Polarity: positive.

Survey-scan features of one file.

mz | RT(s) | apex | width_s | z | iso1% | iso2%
982.530 | 49 | 1.1e2 | 4 | - | - | -
240.861 | 50 | 1.4e3 | 4 | - | - | -
341.811 | 50 | 1.2e3 | 4 | - | - | -
745.617 | 50 | 1.0e3 | 4 | - | - | -
747.617 | 50 | 6.6e2 | 4 | - | - | -
947.521 | 50 | 5.5e2 | 5 | - | - | -
848.569 | 50 | 5.4e2 | 5 | - | - | -
949.520 | 50 | 4.5e2 | 3 | - | - | -
444.761 | 50 | 4.3e2 | 4 | - | - | -
242.862 | 50 | 4.2e2 | 4 | - | - | -
343.810 | 50 | 4.0e2 | 4 | - | - | -
628.692 | 50 | 3.4e2 | 4 | - | - | -
1151.423 | 50 | 2.9e2 | 3 | - | - | -
1149.428 | 50 | 2.9e2 | 3 | - | - | -
729.645 | 50 | 2.5e2 | 4 | - | - | -
830.596 | 50 | 2.2e2 | 4 | - | - | -
1250.390 | 50 | 2.0e2 | 5 | - | - | -
1052.487 | 50 | 2.0e2 | 3 | - | - | -
931.548 | 50 | 1.9e2 | 4 | - | - | -
630.693 | 50 | 1.8e2 | 5 | - | - | -
832.595 | 50 | 1.7e2 | 6 | - | - | -
909.562 | 50 | 1.7e2 | 4 | - | - | -
1032.503 | 50 | 1.7e2 | 5 | - | - | -
808.600 | 50 | 1.7e2 | 4 | - | - | -
1353.336 | 50 | 1.5e2 | 3 | - | - | -
1034.495 | 50 | 1.5e2 | 6 | - | - | -
792.629 | 50 | 1.3e2 | 4 | - | - | -
1234.413 | 50 | 1.3e2 | 5 | - | - | -
1010.517 | 50 | 1.2e2 | 6 | - | - | -
1135.449 | 50 | 1.2e2 | 6 | - | - | -
818.555 | 50 | 1.2e2 | 4 | - | - | -
919.510 | 50 | 1.1e2 | 4 | - | - | -
644.665 | 50 | 1.5e3 | 4 | - | - | -
543.714 | 50 | 1.2e3 | 4 | - | - | -
442.762 | 50 | 1.1e3 | 4 | - | - | -
646.665 | 50 | 8.2e2 | 4 | - | - | -
846.571 | 50 | 7.6e2 | 4 | - | - | -
545.713 | 50 | 5.7e2 | 4 | - | - | -
707.655 | 50 | 1.9e2 | 3 | - | - | -
749.617 | 50 | 1.9e2 | 4 | - | - | -
1252.390 | 50 | 1.5e2 | 5 | - | - | -
731.645 | 50 | 1.4e2 | 4 | - | - | -
104.101 | 51 | 8.8e2 | 10 | - | - | -
130.047 | 51 | 3.8e2 | 10 | - | - | -
105.110 | 51 | 1.5e2 | 6 | - | - | -
270.198 | 51 | 1.0e2 | 3 | - | - | -
148.058 | 51 | 3.6e2 | 11 | - | - | -
455.110 | 52 | 1.1e2 | 4 | - | - | -
353.079 | 53 | 1.3e2 | 3 | - | - | -
381.066 | 55 | 3.2e3 | 7 | - | - | -
543.125 | 55 | 8.7e2 | 7 | 1 | 23 | 15
383.072 | 55 | 6.3e2 | 4 | - | - | -
482.024 | 55 | 3.2e2 | 3 | 1 | 18 | -
365.101 | 55 | 2.0e2 | 7 | - | - | -
715.867 | 55 | 1.4e2 | 3 | - | - | -
616.916 | 55 | 1.3e2 | 4 | - | - | -
644.077 | 55 | 1.2e2 | 3 | - | - | -
513.959 | 55 | 2.0e3 | 7 | 1 | 20 | 34
614.912 | 55 | 2.8e2 | 4 | - | - | -
501.949 | 55 | 1.6e2 | 3 | - | - | -
517.960 | 55 | 1.2e2 | 5 | - | - | -
516.973 | 56 | 1.8e2 | 6 | - | - | -
497.984 | 56 | 1.4e2 | 7 | - | - | -
346.043 | 56 | 2.2e2 | 4 | - | - | -
308.085 | 57 | 7.5e2 | 5 | 1 | 17 | 9
277.027 | 57 | 2.8e2 | 5 | - | - | -
783.088 | 57 | 1.3e2 | 5 | 1 | 41 | 49
118.085 | 58 | 1.6e2 | 4 | - | - | -
462.007 | 58 | 1.7e2 | 4 | - | - | -
988.964 | 58 | 1.5e2 | 6 | - | - | -
956.969 | 58 | 1.4e2 | 4 | 1 | 53 | 62
396.046 | 59 | 1.8e3 | 6 | 1 | 20 | 23
476.004 | 59 | 1.1e3 | 6 | 1 | 19 | 24
358.092 | 59 | 8.2e2 | 4 | 1 | 16 | 14
196.042 | 59 | 7.8e2 | 6 | 1 | 13 | 12
968.975 | 59 | 5.2e2 | 4 | 1 | 36 | 73
836.085 | 59 | 3.3e2 | 4 | 1 | 40 | 58
585.104 | 59 | 3.2e2 | 3 | 1 | 23 | 25
954.965 | 59 | 2.0e2 | 4 | - | - | -
116.069 | 59 | 1.8e2 | 7 | - | - | -
951.004 | 59 | 1.7e2 | 4 | 1 | 40 | -
956.956 | 59 | 1.6e2 | 4 | - | - | -
966.979 | 59 | 1.5e2 | 4 | 1 | 46 | -
952.983 | 59 | 1.5e2 | 4 | - | - | -
913.052 | 59 | 1.4e2 | 3 | - | - | -
935.023 | 59 | 1.2e2 | 3 | - | - | -
833.100 | 59 | 1.2e2 | 3 | - | - | -
490.170 | 59 | 1.1e2 | 7 | - | - | -
491.971 | 59 | 1.1e2 | 8 | - | - | -
937.017 | 59 | 1.1e2 | 4 | 1 | 49 | -
990.964 | 59 | 1.1e2 | 5 | - | - | -
931.014 | 59 | 1.0e2 | 4 | 1 | 35 | 78
493.969 | 59 | 2.6e2 | 7 | - | - | -
834.083 | 59 | 1.4e2 | 5 | - | - | -
818.112 | 59 | 1.4e2 | 5 | - | - | -
146.062 | 59 | 1.3e2 | 5 | - | - | -
802.135 | 59 | 1.2e2 | 3 | - | - | -
244.088 | 59 | 1.0e2 | 4 | - | - | -
495.965 | 60 | 1.4e2 | 8 | - | - | -
493.973 | 61 | 2.4e2 | 4 | - | - | -
230.986 | 62 | 1.4e2 | 13 | - | - | -
229.965 | 69 | 1.4e2 | 9 | - | - | -
233.965 | 70 | 1.5e2 | 5 | - | - | -
324.965 | 70 | 4.8e2 | 4 | 1 | 11 | 45
229.968 | 70 | 1.4e2 | 7 | - | - | -
322.964 | 70 | 1.3e2 | 5 | 1 | 26 | -
233.968 | 70 | 1.3e2 | 9 | - | - | -
231.971 | 71 | 3.0e2 | 10 | - | - | -
236.951 | 71 | 1.8e2 | 10 | - | - | -
396.988 | 71 | 1.1e2 | 9 | - | - | -
177.041 | 75 | 1.6e2 | 6 | - | - | -
141.958 | 77 | 2.6e2 | 83 | - | - | -
186.977 | 77 | 1.2e2 | 8 | - | - | -
479.956 | 78 | 3.9e2 | 3 | 1 | 18 | 49
118.085 | 78 | 2.7e2 | 3 | 1 | 7 | -
477.955 | 78 | 1.1e2 | 4 | - | - | -
145.953 | 81 | 1.9e2 | 116 | 1 | 18 | -
140.995 | 81 | 1.5e2 | 51 | - | - | -
186.973 | 83 | 1.5e2 | 12 | - | - | -
184.983 | 83 | 2.6e2 | 133 | - | - | -
101.965 | 83 | 1.3e2 | 85 | - | - | -
150.057 | 83 | 1.2e2 | 8 | - | - | -
308.079 | 87 | 2.0e3 | 9 | - | - | -
143.957 | 87 | 4.0e2 | 124 | - | - | -
310.084 | 87 | 2.6e2 | 8 | - | - | -
179.046 | 87 | 2.0e2 | 6 | - | - | -
340.077 | 87 | 1.2e2 | 8 | - | - | -
309.089 | 88 | 4.6e2 | 8 | - | - | -
289.976 | 89 | 2.3e2 | 10 | 1 | 15 | -
186.976 | 89 | 1.4e2 | 12 | - | - | -
291.967 | 89 | 1.3e2 | 9 | - | - | -
440.975 | 90 | 1.7e2 | 7 | - | - | -
685.997 | 93 | 1.3e2 | 10 | 1 | 29 | 59
493.968 | 96 | 1.1e3 | 8 | 1 | 21 | 54
491.969 | 96 | 3.8e2 | 8 | - | - | -
968.974 | 96 | 1.9e2 | 5 | 1 | 30 | 74
497.966 | 96 | 1.8e2 | 6 | 1 | 21 | -
414.014 | 96 | 1.7e2 | 7 | - | - | -
396.045 | 96 | 1.5e2 | 6 | - | - | -
178.034 | 96 | 1.4e2 | 10 | - | - | -
196.043 | 96 | 4.7e2 | 8 | - | - | -
358.094 | 96 | 3.3e2 | 8 | 1 | 18 | 15
411.005 | 96 | 2.5e2 | 10 | 1 | 34 | 22
146.062 | 96 | 1.7e2 | 9 | - | - | -
639.028 | 96 | 1.2e2 | 6 | 1 | 29 | 60
251.963 | 96 | 1.1e2 | 6 | - | - | -
186.975 | 99 | 1.2e2 | 6 | - | - | -
252.970 | 100 | 1.1e2 | 10 | - | - | -
326.964 | 101 | 1.3e2 | 12 | - | - | -
254.986 | 102 | 5.4e2 | 13 | - | - | -
256.972 | 102 | 3.9e2 | 13 | - | - | -
215.956 | 102 | 2.4e2 | 13 | 1 | 14 | -
228.964 | 102 | 2.2e2 | 13 | 1 | 21 | -
213.961 | 102 | 5.2e2 | 13 | - | - | -
211.962 | 102 | 1.5e2 | 14 | - | - | -
186.968 | 106 | 1.8e2 | 9 | - | - | -
332.128 | 107 | 3.1e2 | 4 | - | - | -
292.976 | 110 | 1.3e2 | 6 | - | - | -
182.079 | 111 | 1.6e2 | 6 | - | - | -
217.966 | 111 | 3.2e2 | 7 | - | - | -
289.968 | 111 | 1.6e2 | 5 | - | - | -
173.984 | 111 | 1.5e2 | 7 | - | - | -
215.975 | 112 | 5.5e2 | 7 | - | - | -
171.988 | 112 | 2.8e2 | 7 | - | - | -
101.022 | 112 | 2.0e2 | 6 | - | - | -
213.974 | 112 | 1.7e2 | 5 | - | - | -
186.977 | 117 | 1.2e2 | 13 | - | - | -
507.989 | 118 | 2.2e2 | 6 | 1 | 20 | 59
507.983 | 118 | 1.6e2 | 5 | 1 | 26 | 78
132.099 | 120 | 4.6e2 | 5 | - | - | -
140.994 | 125 | 1.4e2 | 19 | - | - | -
180.086 | 127 | 1.3e2 | 4 | - | - | -
342.136 | 127 | 1.1e2 | 4 | - | - | -
142.006 | 130 | 2.5e2 | 5 | - | - | -
254.157 | 132 | 1.3e2 | 4 | - | - | -
186.967 | 132 | 1.7e2 | 18 | - | - | -
538.121 | 135 | 2.0e2 | 4 | 1 | 27 | -
146.061 | 137 | 2.3e2 | 6 | 1 | 13 | -
226.067 | 141 | 4.3e2 | 4 | - | - | -
210.072 | 142 | 1.9e2 | 4 | - | - | -
145.956 | 143 | 1.4e2 | 5 | - | - | -
140.993 | 143 | 1.2e2 | 62 | - | - | -
186.968 | 144 | 1.6e2 | 13 | - | - | -
166.079 | 149 | 9.4e2 | 2 | - | - | -
120.077 | 150 | 6.4e2 | 4 | 1 | 14 | -
167.088 | 150 | 1.8e2 | 4 | - | - | -
197.041 | 150 | 2.9e2 | 5 | - | - | -
223.052 | 151 | 2.2e2 | 8 | 1 | 19 | -
385.100 | 151 | 4.2e2 | 7 | 1 | 22 | 9
520.977 | 151 | 4.0e2 | 8 | 1 | 24 | 56
517.968 | 151 | 1.7e2 | 8 | - | - | -
518.977 | 151 | 1.1e2 | 8 | 1 | 46 | -
146.059 | 152 | 3.3e2 | 8 | 1 | 15 | -
433.020 | 154 | 1.2e2 | 4 | - | - | -
220.114 | 159 | 2.7e2 | 3 | - | - | -
186.966 | 164 | 1.6e2 | 11 | - | - | -
536.015 | 167 | 1.6e2 | 4 | 1 | 20 | 59
192.139 | 168 | 1.8e2 | 3 | - | - | -
186.966 | 169 | 1.3e2 | 4 | - | - | -
287.997 | 175 | 1.6e2 | 3 | - | - | -
246.971 | 175 | 1.2e2 | 4 | - | - | -
186.965 | 176 | 1.5e2 | 6 | - | - | -
113.963 | 177 | 1.2e2 | 168 | - | - | -
158.960 | 179 | 1.8e2 | 298 | - | - | -
485.113 | 180 | 6.9e2 | 3 | 1 | 20 | -
477.978 | 183 | 1.8e2 | 4 | - | - | -
381.064 | 185 | 1.2e2 | 3 | - | - | -
145.953 | 186 | 1.3e2 | 16 | - | - | -
188.066 | 188 | 6.5e2 | 3 | 1 | 17 | -
205.094 | 188 | 4.3e2 | 3 | 1 | 19 | -
445.059 | 192 | 1.4e2 | 2 | - | - | -
278.028 | 192 | 1.1e2 | 3 | - | - | -
140.991 | 195 | 1.1e2 | 9 | - | - | -
550.032 | 199 | 7.0e2 | 3 | 1 | 24 | 52
252.104 | 199 | 6.8e2 | 3 | - | - | -
414.155 | 199 | 6.7e2 | 3 | 1 | 23 | -
234.096 | 199 | 2.5e2 | 3 | - | - | -
548.029 | 199 | 2.3e2 | 3 | 1 | 24 | -
308.025 | 199 | 1.8e2 | 3 | - | - | -
467.068 | 199 | 1.5e2 | 3 | - | - | -
470.075 | 199 | 1.4e2 | 3 | 1 | 17 | 40
381.135 | 199 | 1.0e2 | 3 | - | - | -
202.123 | 200 | 5.1e2 | 3 | 1 | 16 | -
369.104 | 200 | 2.5e2 | 4 | 1 | 18 | -
504.980 | 200 | 7.0e2 | 4 | 1 | 22 | 52
130.063 | 200 | 5.2e2 | 5 | 1 | 13 | -
207.055 | 200 | 4.5e2 | 3 | 1 | 16 | -
508.977 | 200 | 1.2e2 | 5 | 1 | 25 | 36
502.980 | 201 | 1.1e2 | 4 | - | - | -
186.967 | 209 | 1.2e2 | 10 | - | - | -
757.213 | 210 | 7.0e2 | 3 | 1 | 34 | 12
611.156 | 210 | 1.9e2 | 3 | 1 | 40 | -
449.103 | 210 | 1.7e2 | 3 | - | - | -
138.978 | 213 | 1.1e2 | 88 | - | - | -
427.114 | 217 | 2.5e2 | 2 | - | - | -
461.050 | 217 | 2.1e2 | 3 | - | - | -
507.057 | 217 | 1.9e2 | 3 | - | - | -
231.026 | 217 | 1.9e2 | 3 | 2 | 22 | -
458.041 | 217 | 1.7e2 | 2 | - | - | -
443.089 | 217 | 1.3e2 | 3 | - | - | -
422.159 | 217 | 1.2e2 | 2 | - | - | -
741.214 | 221 | 8.4e3 | 3 | 1 | 37 | 9
595.157 | 221 | 2.6e3 | 3 | 1 | 33 | 8
433.104 | 221 | 1.7e3 | 3 | 1 | 27 | 5
797.134 | 221 | 5.2e2 | 3 | 1 | 38 | 52
769.168 | 221 | 3.9e2 | 3 | 2 | 77 | -
763.197 | 221 | 3.1e2 | 2 | 1 | 37 | -
651.079 | 221 | 2.7e2 | 3 | 1 | 29 | 47
1538.357 | 221 | 2.2e2 | 2 | 1 | 91 | 55
779.173 | 221 | 2.2e2 | 3 | 1 | 52 | -
843.142 | 221 | 1.7e2 | 4 | - | - | -
794.130 | 221 | 1.4e2 | 3 | - | - | -
795.135 | 221 | 1.2e2 | 3 | 1 | 63 | -
532.049 | 221 | 1.2e2 | 4 | 1 | 34 | -
1231.241 | 221 | 1.1e2 | 2 | - | - | -
648.070 | 221 | 1.2e2 | 3 | - | - | -
649.076 | 221 | 1.0e2 | 4 | - | - | -
479.987 | 224 | 1.7e2 | 3 | - | - | -
207.061 | 226 | 1.3e2 | 3 | - | - | -
141.957 | 228 | 1.2e2 | 114 | - | - | -
330.024 | 230 | 6.7e2 | 3 | 1 | 20 | 51
328.026 | 230 | 1.2e2 | 3 | - | - | -
534.989 | 232 | 7.3e2 | 3 | 1 | 28 | 60
399.114 | 232 | 7.3e2 | 3 | 1 | 24 | -
160.072 | 232 | 7.1e2 | 4 | 1 | 13 | -
237.064 | 232 | 4.8e2 | 3 | 1 | 16 | 6
319.141 | 232 | 2.2e2 | 3 | 1 | 24 | -
532.992 | 232 | 1.3e2 | 3 | - | - | -
334.012 | 232 | 1.2e2 | 3 | - | - | -
538.987 | 232 | 1.4e2 | 4 | 1 | 28 | 47
741.218 | 235 | 1.8e2 | 3 | 1 | 32 | -
611.154 | 235 | 1.0e3 | 3 | 1 | 32 | 8
449.100 | 235 | 1.5e2 | 3 | - | - | -
140.993 | 238 | 1.0e2 | 33 | - | - | -
480.164 | 243 | 2.7e2 | 3 | 1 | 30 | -
117.959 | 243 | 1.7e2 | 164 | - | - | -
186.968 | 243 | 1.2e2 | 15 | - | - | -
382.136 | 245 | 2.8e2 | 3 | - | - | -
172.094 | 246 | 2.4e2 | 3 | - | - | -
218.099 | 246 | 1.1e2 | 3 | - | - | -
115.963 | 248 | 3.7e2 | 638 | - | - | -
480.163 | 248 | 1.9e2 | 3 | 1 | 34 | -
164.018 | 249 | 1.1e2 | 3 | - | - | -
235.625 | 251 | 4.7e2 | 3 | - | - | -
235.545 | 251 | 3.4e2 | 3 | - | - | -
237.185 | 251 | 1.8e2 | 3 | - | - | -
235.842 | 251 | 1.7e2 | 2 | - | - | -
595.147 | 252 | 8.4e3 | 3 | - | - | -
596.162 | 252 | 3.7e3 | 3 | 1 | 29 | 7
433.104 | 252 | 1.3e3 | 4 | 1 | 27 | 6
623.110 | 252 | 6.2e2 | 3 | 2 | 58 | -
1245.237 | 252 | 6.0e2 | 3 | 1 | 51 | 59
697.085 | 252 | 3.6e2 | 3 | 1 | 34 | 52
648.073 | 252 | 2.4e2 | 4 | 1 | 49 | -
617.143 | 252 | 2.2e2 | 3 | 1 | 33 | -
651.079 | 252 | 1.3e2 | 3 | - | - | -
633.116 | 252 | 1.3e2 | 3 | 1 | 33 | -
287.051 | 252 | 1.1e2 | 4 | - | - | -
489.028 | 253 | 2.1e2 | 4 | - | - | -
648.067 | 253 | 2.0e2 | 5 | 1 | 57 | -
449.100 | 255 | 3.9e2 | 3 | 1 | 32 | -
625.170 | 257 | 2.7e2 | 2 | 1 | 36 | -
741.212 | 258 | 1.8e2 | 4 | 1 | 38 | 16
510.171 | 259 | 1.7e2 | 3 | 1 | 27 | -
186.967 | 261 | 1.3e2 | 6 | - | - | -
365.113 | 264 | 1.8e2 | 3 | 1 | 33 | -
384.135 | 265 | 4.4e2 | 3 | 1 | 19 | -
206.078 | 265 | 2.2e2 | 3 | - | - | -
233.088 | 265 | 1.6e2 | 3 | 1 | 23 | -
510.170 | 265 | 1.2e2 | 3 | - | - | -
433.097 | 272 | 4.6e3 | 4 | - | - | -
530.052 | 272 | 7.7e2 | 5 | 1 | 25 | 52
1067.189 | 272 | 4.4e2 | 3 | 1 | 47 | 62
681.092 | 272 | 3.0e2 | 4 | 1 | 32 | 46
1064.179 | 272 | 1.9e2 | 3 | 1 | 87 | 42
1211.250 | 272 | 1.8e2 | 3 | - | - | -
347.163 | 272 | 1.1e2 | 3 | - | - | -
579.145 | 273 | 8.9e3 | 2 | - | - | -
580.165 | 273 | 4.8e3 | 3 | 1 | 31 | 6
434.111 | 273 | 1.9e3 | 3 | 1 | 25 | 3
1213.247 | 273 | 6.9e2 | 3 | 1 | 62 | 60
676.109 | 273 | 6.5e2 | 4 | 1 | 32 | 47
1791.410 | 273 | 3.8e2 | 3 | 1 | 96 | 85
601.145 | 273 | 3.1e2 | 3 | - | - | -
1179.309 | 273 | 3.0e2 | 2 | 1 | 60 | -
571.080 | 273 | 2.9e2 | 5 | 1 | 33 | 54
617.122 | 273 | 2.8e2 | 3 | 1 | 26 | 16
717.136 | 273 | 2.4e2 | 3 | 1 | 38 | 45
287.050 | 273 | 2.3e2 | 4 | - | - | -
528.048 | 273 | 2.2e2 | 3 | 1 | 32 | -
694.123 | 273 | 2.1e2 | 4 | 1 | 32 | 47
921.128 | 273 | 2.0e2 | 3 | 1 | 42 | 68
674.108 | 273 | 1.9e2 | 4 | - | - | -
918.120 | 273 | 1.7e2 | 2 | - | - | -
1210.238 | 273 | 1.4e2 | 3 | - | - | -
528.054 | 273 | 1.9e2 | 4 | 1 | 38 | -
632.078 | 273 | 1.2e2 | 5 | - | - | -
346.994 | 283 | 4.0e2 | 4 | 1 | 20 | 48
355.111 | 285 | 1.9e2 | 3 | - | - | -
737.077 | 290 | 2.0e3 | 3 | 1 | 34 | 50
394.035 | 290 | 6.7e2 | 4 | - | - | -
1077.155 | 290 | 6.5e2 | 3 | 1 | 53 | 57
353.010 | 290 | 3.6e2 | 3 | 1 | 21 | 52
341.078 | 290 | 2.7e2 | 4 | - | - | -
339.067 | 290 | 2.2e2 | 4 | - | - | -
358.108 | 290 | 1.4e2 | 3 | - | - | -
207.050 | 290 | 1.9e3 | 2 | - | - | -
340.071 | 290 | 6.4e2 | 4 | - | - | -
208.066 | 290 | 6.4e2 | 4 | 1 | 20 | -
225.072 | 290 | 5.0e2 | 4 | - | - | -
438.026 | 290 | 4.7e2 | 4 | 1 | 20 | 49
397.005 | 290 | 3.8e2 | 4 | - | - | -
735.076 | 290 | 3.6e2 | 3 | 1 | 51 | -
363.062 | 290 | 3.3e2 | 3 | - | - | -
231.971 | 290 | 3.3e2 | 8 | 1 | 9 | 47
396.033 | 290 | 3.2e2 | 4 | - | - | -
319.022 | 290 | 2.9e2 | 4 | 1 | 22 | -
175.036 | 290 | 2.6e2 | 3 | 1 | 17 | -
379.037 | 290 | 2.4e2 | 3 | 1 | 21 | -
741.074 | 290 | 2.3e2 | 4 | 1 | 30 | 27
703.140 | 290 | 2.2e2 | 3 | 1 | 28 | -
395.030 | 290 | 2.2e2 | 4 | - | - | -
1075.150 | 290 | 2.1e2 | 3 | - | - | -
436.019 | 290 | 1.5e2 | 4 | - | - | -
323.066 | 290 | 1.5e2 | 4 | - | - | -
207.483 | 290 | 1.5e2 | 2 | - | - | -
730.076 | 290 | 1.3e2 | 2 | - | - | -
1070.151 | 290 | 1.1e2 | 3 | - | - | -
325.052 | 291 | 1.1e2 | 4 | - | - | -
182.186 | 294 | 4.4e2 | 3 | - | - | -
379.038 | 294 | 1.8e2 | 4 | - | - | -
735.083 | 294 | 1.6e2 | 3 | 1 | 50 | -
207.056 | 295 | 1.4e3 | 4 | - | - | -
737.077 | 295 | 1.2e3 | 2 | 1 | 34 | 51
396.998 | 295 | 1.1e3 | 4 | 1 | 20 | 44
363.061 | 295 | 2.2e2 | 3 | - | - | -
436.010 | 295 | 2.1e2 | 3 | 1 | 21 | -
395.004 | 295 | 2.0e2 | 2 | - | - | -
730.076 | 295 | 1.7e2 | 3 | - | - | -
358.108 | 295 | 1.7e2 | 3 | 1 | 23 | -
435.020 | 295 | 1.6e2 | 5 | - | - | -
531.023 | 295 | 1.3e2 | 2 | - | - | -
435.016 | 295 | 1.5e2 | 6 | - | - | -
574.027 | 296 | 5.4e2 | 3 | 1 | 25 | 48
350.108 | 296 | 1.2e3 | 3 | 1 | 24 | 9
178.030 | 296 | 8.7e2 | 4 | 1 | 13 | 14
160.040 | 296 | 3.9e2 | 3 | - | - | -
114.034 | 297 | 6.3e2 | 4 | 1 | 12 | 6
279.956 | 297 | 3.0e2 | 3 | 1 | 14 | 48
205.988 | 297 | 1.5e2 | 3 | - | - | -
161.951 | 297 | 1.2e2 | 3 | - | - | -
140.951 | 345 | 1.1e2 | 187 | - | - | -
192.048 | 349 | 2.1e2 | 3 | 1 | 10 | 11
635.264 | 355 | 2.8e2 | 3 | 1 | 43 | -
355.111 | 358 | 3.5e2 | 4 | 1 | 25 | 5
325.100 | 358 | 3.4e2 | 4 | 1 | 25 | -
337.101 | 358 | 2.0e2 | 4 | - | - | -
545.051 | 358 | 1.6e2 | 4 | - | - | -
488.123 | 358 | 1.1e2 | 3 | - | - | -
545.054 | 359 | 1.5e2 | 4 | - | - | -
